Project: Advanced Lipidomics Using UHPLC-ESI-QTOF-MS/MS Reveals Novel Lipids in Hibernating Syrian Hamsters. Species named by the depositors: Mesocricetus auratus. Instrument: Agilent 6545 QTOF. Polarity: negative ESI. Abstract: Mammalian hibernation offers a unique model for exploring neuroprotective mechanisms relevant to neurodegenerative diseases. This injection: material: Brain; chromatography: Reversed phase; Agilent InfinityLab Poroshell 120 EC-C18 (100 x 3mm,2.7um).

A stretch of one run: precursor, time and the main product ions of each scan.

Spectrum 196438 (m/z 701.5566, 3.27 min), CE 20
281.248 100
282.247 7
628.216 5

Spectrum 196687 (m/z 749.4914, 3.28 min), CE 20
141.017 9
263.299 8
281.961 14
285.169 6
354.954 8
363.251 100
445.252 9
537.583 10
585.486 68
667.487 25

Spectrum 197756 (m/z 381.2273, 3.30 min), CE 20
72.991 7
98.971 46
133.929 4
281.248 100
282.252 7
283.256 10

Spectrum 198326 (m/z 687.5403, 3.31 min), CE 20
136.999 4
281.248 100
282.250 21
283.259 5
395.992 5
551.637 4
594.869 6

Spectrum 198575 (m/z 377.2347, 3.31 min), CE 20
120.937 5
126.903 4
233.138 7
281.222 5
281.249 100
282.258 5

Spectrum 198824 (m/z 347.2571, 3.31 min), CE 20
59.013 10
65.000 8
141.017 22
165.091 10
183.006 12
193.081 10
259.297 7
265.021 11
281.246 100
327.271 8

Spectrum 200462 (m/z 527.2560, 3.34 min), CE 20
59.013 17
127.839 13
141.018 59
169.050 26
188.968 15
255.232 25
281.248 67
283.265 100
314.103 19
324.202 19

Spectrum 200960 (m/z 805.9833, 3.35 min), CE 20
153.053 10
161.097 9
238.042 8
283.263 9
372.213 7
444.417 11
703.351 10
747.410 9
774.122 8
805.982 100

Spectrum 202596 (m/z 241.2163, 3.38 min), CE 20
51.006 10
52.894 20
137.011 26
177.117 30
179.144 16
194.191 16
241.216 100

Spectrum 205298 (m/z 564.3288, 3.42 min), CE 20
61.989 10
101.024 100
218.795 10
283.261 17
343.298 8
347.011 10
432.131 16
480.307 28
485.148 10
564.329 32

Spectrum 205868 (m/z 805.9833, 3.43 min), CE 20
311.940 7
330.738 7
419.249 6
476.317 5
509.338 7
566.880 8
642.291 6
700.396 10
732.447 6
805.985 100

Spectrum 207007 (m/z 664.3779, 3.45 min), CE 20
59.014 10
123.042 7
141.017 100
283.258 6
325.181 5
433.272 5
463.908 5
486.196 5
508.336 5
607.220 5

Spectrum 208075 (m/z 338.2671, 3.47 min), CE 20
41.998 100
112.079 36
224.176 62
225.161 44
237.223 36
238.154 33
251.304 34
256.239 84
267.897 40
320.231 71

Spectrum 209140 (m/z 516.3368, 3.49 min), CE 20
111.004 22
113.023 18
116.039 100
117.037 58
131.035 41
166.985 21
283.259 43
382.300 53
383.298 50
403.304 40

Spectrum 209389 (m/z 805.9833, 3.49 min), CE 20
61.986 9
85.009 19
224.817 13
279.179 11
426.421 10
465.841 14
521.368 11
729.337 9
785.982 14
805.986 100

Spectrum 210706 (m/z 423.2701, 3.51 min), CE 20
65.002 100
80.914 6
114.997 5
217.003 7
231.171 5
335.292 5
423.269 13

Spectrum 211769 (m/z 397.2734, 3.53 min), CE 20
98.988 6
119.032 6
121.025 4
255.233 100
256.234 6
335.329 6
338.244 10
377.268 49
378.271 5
397.273 45

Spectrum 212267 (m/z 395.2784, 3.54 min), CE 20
65.001 5
115.076 6
116.039 4
117.036 100
255.230 4
355.266 8

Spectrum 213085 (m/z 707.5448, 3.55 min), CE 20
100.935 5
200.966 6
255.231 20
451.271 5
634.400 6
635.897 6
667.531 100
668.538 10
687.536 28
707.542 9

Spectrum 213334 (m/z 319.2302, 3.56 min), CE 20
61.991 2
79.957 14
80.964 1
93.954 1
115.945 2
139.097 1
157.841 1
173.827 2
179.927 8
319.230 100

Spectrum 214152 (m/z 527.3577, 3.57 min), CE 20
44.998 25
59.014 100
71.050 22
283.260 16
314.253 29
333.281 43
357.279 34
358.280 17
385.312 19
451.330 16

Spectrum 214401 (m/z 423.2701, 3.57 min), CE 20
64.005 6
65.001 100
111.081 5
272.243 4
339.198 7
341.100 4
341.202 4
403.248 4
423.271 10

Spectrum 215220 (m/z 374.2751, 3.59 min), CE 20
59.013 73
60.017 23
116.041 56
117.035 100
125.006 30
187.956 19
255.232 48
281.249 14
313.021 11
335.304 17

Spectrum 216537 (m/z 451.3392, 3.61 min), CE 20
101.021 41
112.986 90
167.017 48
171.099 100
173.890 43
255.231 68
281.244 61
305.250 76
327.302 54
359.297 77

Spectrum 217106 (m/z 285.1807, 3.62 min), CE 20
59.014 100
98.129 6
120.895 6
134.986 8
154.066 10
202.922 5
222.910 7
229.908 7
267.187 8
267.249 5

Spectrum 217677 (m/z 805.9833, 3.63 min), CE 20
61.989 9
67.003 6
149.980 7
359.893 8
378.703 7
542.536 7
643.852 5
675.976 7
773.813 11
805.984 100

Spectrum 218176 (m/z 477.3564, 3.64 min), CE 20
59.014 100
146.968 4
147.003 7
168.931 5
188.954 6

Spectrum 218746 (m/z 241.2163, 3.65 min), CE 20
96.958 21
101.021 7
173.007 17
179.143 14
196.156 33
205.135 17
241.218 100

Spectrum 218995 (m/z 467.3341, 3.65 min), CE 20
59.014 43
60.019 5
61.989 7
65.001 4
183.134 6
331.300 6
407.281 100

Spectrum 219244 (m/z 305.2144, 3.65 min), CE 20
46.035 3
59.014 43
59.887 3
79.958 16
83.052 13
141.017 25
183.006 6
186.886 5
265.038 4
305.215 100

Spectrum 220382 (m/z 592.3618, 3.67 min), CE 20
70.937 28
129.055 100
182.968 18
199.888 17
283.262 14
338.236 21
347.011 43
406.909 16
480.309 51
592.361 78

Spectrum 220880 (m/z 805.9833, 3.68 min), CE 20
148.007 17
355.234 14
355.739 17
393.680 11
437.267 19
502.280 11
691.472 10
754.533 11
773.820 10
805.984 100

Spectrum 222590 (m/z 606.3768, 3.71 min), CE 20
109.065 14
112.986 22
143.072 46
179.991 29
254.245 11
277.022 12
283.263 30
309.025 11
310.279 11
606.375 100

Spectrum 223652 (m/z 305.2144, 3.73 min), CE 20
54.025 13
59.013 61
79.957 7
88.117 5
141.018 48
150.034 12
222.940 4
222.976 6
300.346 5
305.213 100

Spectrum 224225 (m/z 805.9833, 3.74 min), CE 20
61.989 7
152.998 6
267.857 5
281.051 9
297.238 11
521.131 6
566.873 5
568.495 7
707.474 7
805.986 100

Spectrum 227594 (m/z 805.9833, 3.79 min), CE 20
84.013 11
203.089 9
285.267 9
297.238 7
305.058 7
447.962 8
657.457 10
682.315 7
769.472 8
805.984 100

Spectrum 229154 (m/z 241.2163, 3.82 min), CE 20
87.969 16
118.941 52
167.935 18
174.055 60
184.079 25
197.118 17
241.220 100

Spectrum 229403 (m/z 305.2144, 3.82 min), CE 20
58.994 10
59.014 58
78.020 9
79.957 15
110.964 8
141.015 28
150.985 9
242.237 11
260.869 9
305.215 100

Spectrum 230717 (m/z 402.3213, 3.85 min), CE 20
59.014 100
61.989 5
85.008 10
126.063 10
141.018 19
142.055 6
149.056 11
163.115 5
282.277 46
372.307 8

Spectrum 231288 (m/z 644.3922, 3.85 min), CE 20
137.093 10
145.066 15
181.086 45
207.061 11
283.264 23
384.296 10
444.241 12
462.300 9
480.308 29
644.392 100

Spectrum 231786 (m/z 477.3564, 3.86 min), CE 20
59.014 100
60.015 10
147.002 5
230.981 5
371.978 5
433.332 4

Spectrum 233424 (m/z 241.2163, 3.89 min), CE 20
92.112 17
150.021 24
181.161 89
184.214 5
195.151 38
223.168 44
224.166 84
225.166 15
236.947 6
241.217 100

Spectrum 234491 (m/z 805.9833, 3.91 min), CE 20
85.006 11
99.022 6
152.998 6
277.185 7
282.255 8
325.233 11
459.138 10
744.212 9
788.536 6
805.985 100

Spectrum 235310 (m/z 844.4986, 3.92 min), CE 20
113.041 21
141.018 29
208.965 20
270.754 26
280.300 27
283.267 25
284.262 19
628.530 24
778.368 17
844.497 100

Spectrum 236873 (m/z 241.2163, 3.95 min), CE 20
41.997 34
59.013 45
64.912 37
181.163 18
195.139 26
225.149 10
241.215 100

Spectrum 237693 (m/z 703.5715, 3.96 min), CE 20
283.111 5
283.264 100
284.267 8

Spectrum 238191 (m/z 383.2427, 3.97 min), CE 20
59.013 9
83.051 8
96.978 7
98.972 62
116.928 11
175.147 12
188.949 6
283.263 100
285.269 10
355.300 5

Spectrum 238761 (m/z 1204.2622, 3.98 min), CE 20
283.263 18
284.266 8
356.966 4
365.266 5
805.912 6
805.985 100
1048.833 4
1204.264 28

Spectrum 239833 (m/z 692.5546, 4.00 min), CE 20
255.231 9
283.263 100
284.267 49
365.266 10
407.281 10
408.279 38
447.264 10
555.366 7
611.278 8
660.346 14

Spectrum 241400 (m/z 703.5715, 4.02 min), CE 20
283.264 100

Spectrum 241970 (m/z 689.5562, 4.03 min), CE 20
111.008 4
283.264 100

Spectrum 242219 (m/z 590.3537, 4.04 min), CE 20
59.016 35
61.989 100
150.966 19
171.051 20
282.944 24
283.263 36
284.267 13
418.493 17
442.449 13
557.537 24

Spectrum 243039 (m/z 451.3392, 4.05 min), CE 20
44.999 45
63.991 72
165.945 45
183.100 48
283.257 58
287.905 47
311.169 68
319.261 100
359.288 72
376.227 52

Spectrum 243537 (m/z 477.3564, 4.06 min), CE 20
59.014 100
96.969 12
103.960 9
141.944 9
147.006 13
270.994 12
296.306 9
305.857 8
321.289 12
477.354 13

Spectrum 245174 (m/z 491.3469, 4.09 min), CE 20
59.014 100
61.989 11
283.264 14
287.042 6
313.273 7
329.177 6
357.280 17
413.306 14
414.309 6
431.321 5

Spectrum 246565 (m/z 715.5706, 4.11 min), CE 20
75.005 7
183.005 8
291.149 11
309.278 100
357.935 14
386.991 8
456.321 7
469.945 7
581.956 10
647.433 6

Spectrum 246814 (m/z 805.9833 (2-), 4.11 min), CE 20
79.930 8
113.848 8
638.762 8
723.277 8
746.251 8
788.458 9
789.813 8
805.984 100
1139.131 7
1195.559 8

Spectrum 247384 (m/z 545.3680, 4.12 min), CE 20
59.014 100
85.006 14
127.041 19
195.080 12
283.264 11
284.909 9
291.849 10
315.948 10
463.302 16
527.160 13

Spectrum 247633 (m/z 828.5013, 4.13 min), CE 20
63.994 27
85.028 13
367.208 16
378.115 12
483.028 19
549.069 12
665.249 10
768.926 21
810.496 24
828.502 100

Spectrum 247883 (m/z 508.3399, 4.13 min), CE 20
59.015 13
141.018 9
141.055 4
147.002 6
257.244 4
305.213 4
311.296 100
365.133 5
508.340 37

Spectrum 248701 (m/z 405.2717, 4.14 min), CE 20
61.010 20
126.003 10
131.994 5
175.797 18
183.786 8
295.224 26
309.276 46
310.997 14
365.288 100

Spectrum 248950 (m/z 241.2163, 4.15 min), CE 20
59.013 24
90.909 9
125.062 5
154.934 9
169.157 26
179.195 8
193.963 4
198.872 21
241.217 100

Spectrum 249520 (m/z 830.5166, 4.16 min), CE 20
61.986 14
112.986 14
285.185 13
509.839 15
549.647 14
692.320 23
810.080 20
812.509 37
815.827 13
830.517 100

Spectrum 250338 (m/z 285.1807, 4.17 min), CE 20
45.994 24
59.013 100
115.930 10
135.081 30
136.162 16
158.077 8
202.921 36
225.163 30
243.880 9
264.892 6

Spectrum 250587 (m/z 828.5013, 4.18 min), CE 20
112.982 12
136.897 10
141.014 10
196.035 13
220.080 11
281.243 10
349.182 15
464.277 10
777.964 14
828.501 100

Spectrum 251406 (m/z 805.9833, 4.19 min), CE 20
61.989 11
114.138 8
136.041 6
182.827 7
219.061 7
279.178 8
499.498 8
637.316 8
785.977 13
805.985 100

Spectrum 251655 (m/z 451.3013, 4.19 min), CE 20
65.002 100
164.076 18
167.102 43
228.027 12
271.212 22
325.024 26
361.345 38
382.663 12
391.277 26
433.316 23

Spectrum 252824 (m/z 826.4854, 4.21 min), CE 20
61.989 22
122.972 12
255.230 11
283.263 25
316.041 13
383.133 12
522.757 12
808.014 12
809.190 10
826.486 100

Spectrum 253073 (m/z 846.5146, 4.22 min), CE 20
168.967 28
253.014 38
345.168 32
397.882 32
437.267 30
480.314 32
626.615 29
786.529 100
829.502 24
846.507 50

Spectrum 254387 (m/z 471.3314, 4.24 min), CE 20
59.013 19
61.989 39
86.996 11
98.870 13
111.081 12
130.946 15
153.941 11
182.968 12
224.952 13
451.330 100

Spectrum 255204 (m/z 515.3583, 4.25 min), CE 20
59.014 100
115.038 12
122.971 7
167.979 12
182.968 6
210.893 4
213.180 10
292.829 5
317.285 7
339.202 6

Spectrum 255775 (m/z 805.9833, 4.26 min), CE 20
61.989 6
64.928 6
85.006 18
99.023 11
112.986 7
117.033 7
237.057 6
283.262 7
558.695 9
805.984 100

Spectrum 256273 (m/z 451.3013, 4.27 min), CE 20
65.001 100
205.126 21
225.160 33
297.277 40
347.904 22
359.295 50
364.317 23
381.121 28
392.893 20
433.366 30

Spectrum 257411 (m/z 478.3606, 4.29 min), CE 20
59.013 100
60.017 5
132.996 7
151.010 8
213.135 5
222.085 8
281.250 9
419.261 5
419.297 9
478.359 6

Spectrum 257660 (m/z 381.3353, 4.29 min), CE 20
64.895 11
85.057 13
96.959 12
99.005 11
216.916 11
230.983 13
283.263 18
353.194 17
358.702 9
381.336 100

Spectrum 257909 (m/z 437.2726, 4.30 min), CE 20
132.995 100
143.068 5
151.007 21
153.002 16
256.964 6
283.265 39
290.313 8
417.264 4
418.323 4
419.262 14

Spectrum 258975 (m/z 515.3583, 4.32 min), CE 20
59.014 100
102.974 8
157.121 8
283.205 7
351.009 5
386.206 5
475.286 6

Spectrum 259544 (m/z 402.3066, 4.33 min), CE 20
44.999 12
116.040 100
117.036 81
283.266 9

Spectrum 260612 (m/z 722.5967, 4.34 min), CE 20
189.078 16
236.095 20
283.264 69
301.141 20
301.177 16
319.230 16
329.948 19
476.355 17
664.402 24
722.599 100

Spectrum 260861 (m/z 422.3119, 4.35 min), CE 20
60.016 5
116.039 100
117.036 75
176.987 10
258.995 6
274.302 8
283.262 5
284.270 5
339.197 7
382.291 7

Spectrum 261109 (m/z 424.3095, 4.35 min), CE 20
117.038 81
118.039 8
141.035 8
242.026 8
277.092 9
280.713 8
283.264 100
384.303 13
404.303 34
424.309 50

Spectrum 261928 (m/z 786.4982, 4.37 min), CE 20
61.989 66
126.988 14
235.135 13
283.263 28
540.980 11
584.624 14
590.437 27
717.579 12
768.478 22
786.491 100

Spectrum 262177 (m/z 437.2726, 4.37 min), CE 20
132.995 100
133.996 11
151.007 34
153.001 31
273.006 9
283.263 44
343.292 10
417.314 9
417.330 9
419.261 13

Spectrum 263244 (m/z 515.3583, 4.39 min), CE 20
59.015 100
87.989 7
113.023 13
153.128 10
158.974 8
167.977 8
169.967 8
362.317 8
396.454 9
476.286 8

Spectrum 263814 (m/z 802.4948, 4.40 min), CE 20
61.989 100
127.040 12
255.231 22
256.236 10
417.242 9
564.337 10
656.747 9
764.310 9
771.263 11
802.492 13

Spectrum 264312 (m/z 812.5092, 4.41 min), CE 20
61.988 10
65.001 11
85.009 22
253.136 10
309.204 16
314.178 9
323.222 13
596.114 13
692.738 10
812.503 100

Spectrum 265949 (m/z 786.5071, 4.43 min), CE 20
61.989 100
81.035 10
255.231 19
281.244 14
367.214 12
541.748 9
592.294 11
686.465 8
769.442 15
786.515 49

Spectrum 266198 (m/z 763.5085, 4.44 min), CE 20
57.918 17
59.013 15
223.163 21
245.085 19
297.245 35
329.172 15
507.261 18
511.921 16
604.364 20
763.514 100

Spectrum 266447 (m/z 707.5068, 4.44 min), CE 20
59.014 21
141.018 17
207.101 7
207.171 9
281.249 7
298.277 7
417.960 6
451.321 7
623.949 6
707.507 100

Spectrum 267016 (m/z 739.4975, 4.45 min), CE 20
60.940 71
61.988 65
79.957 43
99.025 73
213.117 61
255.231 63
283.263 67
479.166 100
535.361 40
704.451 89

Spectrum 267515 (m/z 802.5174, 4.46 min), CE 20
61.989 100
323.265 12
440.375 11
475.202 9
533.508 12
672.060 9
715.486 10
716.501 17
719.507 9
749.492 14

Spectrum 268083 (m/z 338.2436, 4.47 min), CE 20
83.050 17
130.085 26
183.011 33
190.053 18
223.989 15
225.161 18
256.894 20
320.233 44
328.769 26
338.243 100

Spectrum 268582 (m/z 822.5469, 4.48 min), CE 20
61.988 48
84.012 41
85.006 24
160.987 27
163.981 35
255.232 100
269.207 48
391.228 31
744.515 28
748.512 77

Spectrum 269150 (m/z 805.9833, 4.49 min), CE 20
80.914 8
85.008 15
112.986 9
130.942 10
169.125 10
389.182 11
406.145 9
731.555 8
732.518 30
805.986 100

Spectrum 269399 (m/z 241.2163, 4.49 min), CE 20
97.028 7
115.141 27
142.856 7
153.002 23
153.084 6
199.010 20
241.215 100

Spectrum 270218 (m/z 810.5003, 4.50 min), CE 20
61.988 64
85.008 93
122.967 68
185.944 100
193.088 73
214.044 48
365.387 52
695.247 56
716.119 45
810.493 64

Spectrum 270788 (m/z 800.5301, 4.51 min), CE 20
61.987 83
64.004 100
253.219 55
334.732 59
417.299 74
530.031 49
676.482 45
713.461 46
719.264 56
762.639 52

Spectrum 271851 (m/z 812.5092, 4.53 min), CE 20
357.689 19
423.255 8
524.316 7
543.448 9
613.213 13
638.975 9
642.405 12
714.427 12
794.490 8
812.508 100

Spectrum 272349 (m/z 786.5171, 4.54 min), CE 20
61.989 77
181.088 23
523.941 28
647.126 26
681.411 20
692.033 24
701.363 19
711.476 23
723.689 19
786.527 100

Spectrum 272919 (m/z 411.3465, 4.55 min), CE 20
83.051 43
97.064 13
125.099 21
134.039 11
159.058 33
183.003 19
227.200 28
241.218 18
255.230 18
411.345 100
